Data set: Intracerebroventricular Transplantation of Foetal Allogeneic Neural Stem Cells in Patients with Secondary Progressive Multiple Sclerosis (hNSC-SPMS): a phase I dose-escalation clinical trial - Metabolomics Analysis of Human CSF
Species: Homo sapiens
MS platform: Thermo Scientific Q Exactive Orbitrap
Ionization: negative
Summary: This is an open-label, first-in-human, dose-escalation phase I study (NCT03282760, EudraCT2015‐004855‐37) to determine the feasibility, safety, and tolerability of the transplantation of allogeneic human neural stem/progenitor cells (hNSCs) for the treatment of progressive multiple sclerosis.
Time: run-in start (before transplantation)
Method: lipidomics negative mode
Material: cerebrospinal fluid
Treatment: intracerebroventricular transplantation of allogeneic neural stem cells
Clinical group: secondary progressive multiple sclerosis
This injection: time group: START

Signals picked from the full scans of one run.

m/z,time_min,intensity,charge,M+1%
416.019,1.79,2.7e4,-,-
287.062,1.79,2.4e4,-,-
152.967,1.79,1.4e4,-,-
225.149,1.79,1.4e4,-,-
321.063,1.79,1.3e4,-,-
282.183,1.79,1.1e4,-,-
169.061,1.79,1.1e4,-,-
270.252,1.79,7.6e3,-,-
209.067,1.80,5.2e4,-,-
307.159,1.80,1.4e4,-,-
271.941,1.80,1.2e4,-,-
281.107,1.80,8.4e3,-,-
158.892,1.80,8.0e3,-,-
168.113,1.81,1.1e4,-,-
197.118,1.81,9.1e3,-,-
231.143,1.81,1.3e4,-,-
393.963,1.81,1.1e4,-,-
719.344,1.81,1.1e4,-,-
194.981,1.81,1.0e4,-,-
253.120,1.81,7.7e3,-,-
283.156,1.82,1.3e4,-,-
581.104,1.82,9.7e3,-,-
252.160,1.82,9.0e3,-,-
377.004,1.83,9.0e4,1,31
304.965,1.83,1.5e4,-,-
306.182,1.83,1.5e4,-,-
145.076,1.83,1.3e4,-,-
322.177,1.84,1.5e4,-,-
218.129,1.84,8.6e3,-,-
265.148,1.84,9.6e4,1,24
239.447,1.84,2.7e4,-,-
238.678,1.84,2.1e4,-,-
253.075,1.84,1.9e4,-,-
223.375,1.85,6.0e4,-,-
239.445,1.85,4.2e4,-,-
293.180,1.85,3.7e4,-,-
271.228,1.85,3.3e4,-,-
445.200,1.85,2.2e4,-,-
201.323,1.85,1.2e4,-,-
427.050,1.85,1.1e4,-,-
